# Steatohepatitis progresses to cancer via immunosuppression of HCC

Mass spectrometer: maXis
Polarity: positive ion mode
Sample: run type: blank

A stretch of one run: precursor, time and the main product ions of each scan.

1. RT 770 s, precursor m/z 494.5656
strong (>30%): 494.565
medium (5-30%): 182.901 187.034 453.339 454.337
weak (<5%): 79.056 126.051 131.084 158.960 162.902 162.991 172.858 188.033 190.056 205.050 211.035 226.898 260.854 284.816 285.825 302.815 320.847 333.201 336.799 337.802 374.752 381.800 401.873 404.070 424.707 426.795 445.733 447.769 454.302 490.867 492.390

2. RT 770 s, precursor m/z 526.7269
strong (>30%): 190.899 191.903
medium (5-30%): 80.950 101.074 104.043 153.162 163.901 170.958 184.891 188.907 208.918 210.910 221.039 233.897 288.972 325.806 361.747 388.862 390.853 415.792 423.744 444.705 455.729 460.686 523.591 524.592

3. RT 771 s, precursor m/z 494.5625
strong (>30%): 453.335 494.563
medium (5-30%): 134.111 137.022 158.967 187.038 227.806 244.842 284.809 346.691 454.340
weak (<5%): 101.069 188.024 188.037 216.945 236.923 242.855 254.882 270.977 291.802 314.261 320.965 326.882 345.865 346.771 351.915 404.727 430.916 433.112 452.715 455.200 455.337 455.720 486.541 489.798 491.454

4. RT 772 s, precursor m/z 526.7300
strong (>30%): 190.902
medium (5-30%): 82.945 90.979 101.074 104.103 115.966 117.054 163.990 175.949 184.893 188.905 191.905 192.904 206.870 208.909 220.947 226.946 228.925 288.829 290.938 324.798 342.815 342.931 352.797 356.868 387.733 390.971 392.091 404.114 447.680 453.067 458.272 465.249 482.691 523.587 524.202

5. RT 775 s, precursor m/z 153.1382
strong (>30%): 153.139
medium (5-30%): 135.922

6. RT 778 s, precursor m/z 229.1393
strong (>30%): 229.140
medium (5-30%): 141.985 148.087 163.963 181.977 184.884 186.978
weak (<5%): 80.950 91.981 119.973 142.989 145.945 169.132 190.901 211.125

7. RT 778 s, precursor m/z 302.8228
strong (>30%): 162.907 284.807 301.138
medium (5-30%): 90.979 162.050 198.082 212.220 234.073 242.838 244.054 252.875 301.205

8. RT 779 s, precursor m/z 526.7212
strong (>30%): 190.902
medium (5-30%): 82.942 133.099 141.929 149.020 155.083 185.889 191.833 192.901 194.028 208.907 226.947 252.877 264.891 289.855 290.816 337.210 338.873 352.788 391.949 406.742 434.759 438.988 440.709 463.861 465.480 472.725 483.754 486.172 511.716 523.607 524.368 524.499
weak (<5%): 185.030 467.131 481.342

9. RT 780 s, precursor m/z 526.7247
strong (>30%): 190.902
medium (5-30%): 80.951 107.970 124.049 162.908 170.132 175.027 184.886 188.907 193.007 196.069 208.914 209.920 226.951 233.054 239.027 252.872 256.004 283.107 284.723 284.829 296.860 311.876 342.774 343.775 344.765 348.787 359.813 388.858 400.902 408.830 422.716 478.710 484.840 523.552 524.618

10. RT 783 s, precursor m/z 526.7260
strong (>30%): 190.901 208.909
medium (5-30%): 80.949 90.977 139.089 173.074 180.963 184.888 188.908 190.854 191.898 192.904 203.012 226.949 254.093 277.135 282.840 291.139 319.107 321.860 342.767 357.035 383.388 388.708 391.802 392.908 395.821 410.769 457.721 506.519 523.604 524.320
weak (<5%): 354.935 523.456 524.493

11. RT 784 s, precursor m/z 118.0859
strong (>30%): 118.087
medium (5-30%): 116.970 117.071
weak (<5%): 117.274

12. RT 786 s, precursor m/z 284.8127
strong (>30%): 261.896 279.900
medium (5-30%): 80.947 90.977 158.960 181.076 192.872 204.855 210.878 216.917 217.903 220.870 228.047 228.890 230.874 232.870 233.895 234.880 238.875 239.880 240.265 240.864 242.886 248.905 251.904 252.906 256.888 257.878 261.976 262.894 267.923 283.136 283.222
weak (<5%): 126.969 243.879 281.903

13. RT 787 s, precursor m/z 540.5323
strong (>30%): 300.285 540.539
medium (5-30%): 94.971 137.132 181.952 216.921 252.269 271.276 281.299 282.278 283.289 301.291 302.298 374.997 522.525 523.463 523.521 536.734 537.414 537.529 538.404
weak (<5%): 89.063 135.024 210.926 268.820 280.852 284.294 299.988 309.126 357.151 446.705 487.023 502.703 537.345 537.583 538.343

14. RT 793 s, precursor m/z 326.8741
strong (>30%): 158.965 261.895 279.901
medium (5-30%): 85.031 90.977 115.963 120.051 227.857 228.888 230.868 232.860 233.875 233.899 235.898 238.874 243.878 245.877 256.885 256.966 262.902 263.891 265.888 281.893 283.884 284.812 284.905 286.905 286.989 304.911 325.151
weak (<5%): 91.981 117.959 184.877 212.879 282.234 282.894

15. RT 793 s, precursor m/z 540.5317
strong (>30%): 282.279 300.289 540.535
medium (5-30%): 135.006 175.029 185.881 252.264 283.282 301.293 301.715 537.399
weak (<5%): 82.946 134.015 137.129 149.127 176.035 184.886 206.162 208.881 232.976 264.043 299.928 304.974 310.307 314.292 315.015 339.903 370.810 371.158 380.002 390.281 474.833 521.986 537.620 538.283 538.342

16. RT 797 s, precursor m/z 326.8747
strong (>30%): 90.978 158.964 233.900 261.893 263.887 279.904
medium (5-30%): 116.971 135.008 159.966 162.905 163.908 165.162 177.988 191.901 212.879 212.912 217.886 220.876 238.878 243.199 243.857 243.883 244.147 251.904 265.881 270.218 278.996 281.901 282.257 284.809 284.827 287.910 321.053 324.104 325.210 325.282

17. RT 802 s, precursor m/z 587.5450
strong (>30%): 587.549
weak (<5%): 80.950 82.948 125.082 140.067 154.085 158.962 164.917 166.918 169.987 190.895 194.960 199.954 224.109 226.951 248.859 250.869 251.167 252.877 280.094 284.815 295.114 308.125 322.149 325.213 341.087 344.317 352.905 369.797 418.771 420.250 420.285 584.385 584.556 585.024 585.387

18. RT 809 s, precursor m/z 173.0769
strong (>30%): 173.076
medium (5-30%): 92.907 101.071 104.008 130.061 130.092 151.984 159.062 171.025

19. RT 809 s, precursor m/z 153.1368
strong (>30%): 153.137
medium (5-30%): 113.104

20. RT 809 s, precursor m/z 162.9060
strong (>30%): 162.905
medium (5-30%): 83.060 117.958 117.976 145.953 148.060

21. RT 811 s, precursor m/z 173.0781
strong (>30%): 173.080
medium (5-30%): 130.057 133.929 158.064 163.961

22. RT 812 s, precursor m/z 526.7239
strong (>30%): 190.900 226.952
medium (5-30%): 90.978 122.990 133.997 184.877 191.163 191.896 202.854 204.170 208.913 209.914 257.907 290.940 302.809 342.017 342.722 359.014 362.934 377.882 389.849 409.074 410.764 432.756 442.901 456.911 464.858 478.516 482.780 495.834 524.477 525.115
weak (<5%): 523.598 524.038

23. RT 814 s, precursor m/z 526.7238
strong (>30%): 190.900
medium (5-30%): 80.948 158.960 182.867 182.903 184.889 185.873 199.007 208.909 217.069 226.947 245.048 254.979 255.134 263.021 268.302 280.885 295.091 298.982 343.763 344.768 346.912 355.928 356.817 387.249 400.744 410.750 421.226 437.504 444.719 459.374 459.937 481.379 482.906 488.993 523.628

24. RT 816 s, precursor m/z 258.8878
strong (>30%): 90.978
medium (5-30%): 108.992 129.069 189.095 190.026 190.900 199.100 201.130 237.999 257.136 257.175
weak (<5%): 257.101

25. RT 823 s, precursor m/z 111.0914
strong (>30%): 88.006 89.001 97.011 111.090
medium (5-30%): 101.947

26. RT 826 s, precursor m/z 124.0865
strong (>30%): 124.087
weak (<5%): 83.063

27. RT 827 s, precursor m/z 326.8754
strong (>30%): 90.977 158.962
medium (5-30%): 80.950 116.961 123.970 125.092 159.963 183.061 190.911 197.078 210.883 215.882 231.992 243.879 244.006 253.899 261.891 263.894 266.090 279.900 280.917 281.918 284.904 306.899 325.107 325.154 325.212 325.249
weak (<5%): 302.915

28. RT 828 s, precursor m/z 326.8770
strong (>30%): 90.978 158.964 243.886
medium (5-30%): 82.947 116.971 120.985 133.984 137.966 160.964 190.897 191.036 191.900 203.885 208.909 220.871 233.898 236.894 238.881 245.878 248.767 251.905 261.891 263.878 264.889 268.217 271.122 279.909 280.902 280.997 281.907 282.904 284.901 286.895 298.210 313.121 325.001

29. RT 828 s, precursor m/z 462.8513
strong (>30%): 90.978 158.961 226.951
medium (5-30%): 80.949 107.966 144.080 162.992 184.896 200.030 209.096 223.885 240.984 244.846 252.877 258.817 269.044 287.109 326.917 346.777 352.789 359.199 397.293 399.259 419.209 430.302 441.328 460.282 460.810 461.174

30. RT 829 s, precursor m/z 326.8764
strong (>30%): 90.978 158.964
medium (5-30%): 135.002 157.075 159.968 176.063 190.017 190.905 206.909 208.904 210.836 210.887 217.887 230.012 233.910 238.887 244.858 245.877 248.899 251.151 256.880 261.892 262.880 262.910 263.887 264.885 277.941 279.904 281.894 284.813 284.912 305.966 323.925
weak (<5%): 240.872 259.126 285.913

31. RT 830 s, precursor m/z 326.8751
strong (>30%): 90.977 158.964
medium (5-30%): 108.985 116.971 135.969 184.887 188.899 190.893 193.906 210.885 230.867 232.852 233.905 234.855 241.875 243.883 253.904 254.903 260.860 261.892 263.866 269.999 276.017 279.908 280.905 302.923
weak (<5%): 240.873 256.888 257.995 261.818 264.887 303.819 307.315 325.224

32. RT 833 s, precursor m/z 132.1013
strong (>30%): 86.096 132.099
medium (5-30%): 87.101 97.018 121.969

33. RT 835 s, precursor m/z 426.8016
strong (>30%): 90.977
medium (5-30%): 134.015 158.958 175.027 177.120 184.869 190.016 206.920 211.139 221.868 226.953 235.098 258.885 296.013 310.274 362.919 363.179 424.319 424.444 425.220 425.276
weak (<5%): 107.962 295.262

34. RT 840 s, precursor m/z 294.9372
strong (>30%): 90.977 158.962 226.952
medium (5-30%): 82.945 87.978 125.976 147.001 159.964 162.046 184.847 184.974 203.096 209.996 212.119 226.140 227.945 233.037 237.167 237.252 265.167 293.096 293.130

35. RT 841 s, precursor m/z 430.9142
strong (>30%): 226.950
medium (5-30%): 90.978 134.014 158.961 164.919 168.033 184.887 190.023 216.903 216.924 258.195 281.910 294.942 314.800 354.248 362.930 428.244 428.305 429.010 429.309 429.328
weak (<5%): 161.194 162.039 190.898 234.808 240.979 295.021 296.856 320.860 372.975 386.976

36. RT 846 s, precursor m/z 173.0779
strong (>30%): 173.076
medium (5-30%): 130.060

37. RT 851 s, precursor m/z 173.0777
strong (>30%): 173.078
medium (5-30%): 130.060 131.063 145.079 158.099

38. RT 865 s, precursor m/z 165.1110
strong (>30%): 124.085 165.114
medium (5-30%): 83.065 123.091 125.070 145.966 147.093 148.087

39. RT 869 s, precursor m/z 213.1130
strong (>30%): 213.112
medium (5-30%): 106.123 158.094 172.087 173.099 179.098 187.128

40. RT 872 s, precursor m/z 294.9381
strong (>30%): 90.977 158.962 226.950
medium (5-30%): 213.113
weak (<5%): 107.961 108.061 190.019 218.901 226.913 227.961 228.951 244.015 254.145
